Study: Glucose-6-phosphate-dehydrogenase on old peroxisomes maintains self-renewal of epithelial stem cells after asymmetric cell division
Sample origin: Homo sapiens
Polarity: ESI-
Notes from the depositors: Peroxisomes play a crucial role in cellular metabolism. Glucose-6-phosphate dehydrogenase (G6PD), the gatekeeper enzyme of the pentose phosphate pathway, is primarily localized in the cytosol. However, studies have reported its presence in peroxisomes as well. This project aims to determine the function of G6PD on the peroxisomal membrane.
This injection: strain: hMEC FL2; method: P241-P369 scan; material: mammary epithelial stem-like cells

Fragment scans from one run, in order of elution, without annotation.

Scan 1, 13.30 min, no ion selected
strong (>30%): 760.700 773.100 781.100 792.800 797.300 798.000 799.700 807.400 834.400 835.100 867.700 871.700 877.800 946.100

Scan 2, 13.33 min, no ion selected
strong (>30%): 756.800 765.300 769.200 788.500 797.600 798.000 804.800 825.700 833.500 849.800 911.900 917.800 930.500 949.100

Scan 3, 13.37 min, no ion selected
strong (>30%): 755.800 766.000 772.200 785.400 797.500 803.200 811.800 852.900 853.600 855.100 880.000 891.900 927.300 933.500

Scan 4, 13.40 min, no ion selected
strong (>30%): 754.000 781.800 798.000 812.700 818.600 828.500 858.100 896.400 906.200 918.600 936.500 941.900 942.700 945.000

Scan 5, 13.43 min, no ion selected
strong (>30%): 753.600 780.900 797.600 852.800 867.200 871.900 877.400 883.000 885.900 890.500 892.400 896.700 920.200 939.500

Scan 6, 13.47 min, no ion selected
strong (>30%): 753.500 791.500 793.600 797.800 798.800 819.700 828.600 829.100 830.800 850.100 863.400 911.500 918.100 944.700

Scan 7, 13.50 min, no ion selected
strong (>30%): 766.300 777.900 793.000 797.200 817.700 828.300 833.800 836.200 846.200 864.200 864.800 883.500 916.700 926.800

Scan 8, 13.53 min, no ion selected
strong (>30%): 766.400 768.500 777.500 783.600 797.600 798.200 798.700 816.200 841.300 866.200 867.000 892.500 938.500 944.600

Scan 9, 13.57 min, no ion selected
strong (>30%): 767.700 780.900 782.400 792.700 794.100 797.400 798.000 825.300 828.500 844.000 850.300 854.200 875.300 889.500

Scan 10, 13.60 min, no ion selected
strong (>30%): 753.300 753.800 779.300 787.800 797.200 797.900 803.000 826.100 840.700 863.500 866.400 890.500 921.800 938.000

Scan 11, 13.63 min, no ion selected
strong (>30%): 753.300 755.700 757.500 759.000 767.600 771.400 777.300 783.800 794.000 844.300 878.300 883.100 887.000 943.300

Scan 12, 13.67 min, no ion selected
strong (>30%): 750.200 754.800 762.000 784.600 787.500 798.300 805.800 821.800 828.000 852.400 891.500 908.700 929.800 945.900
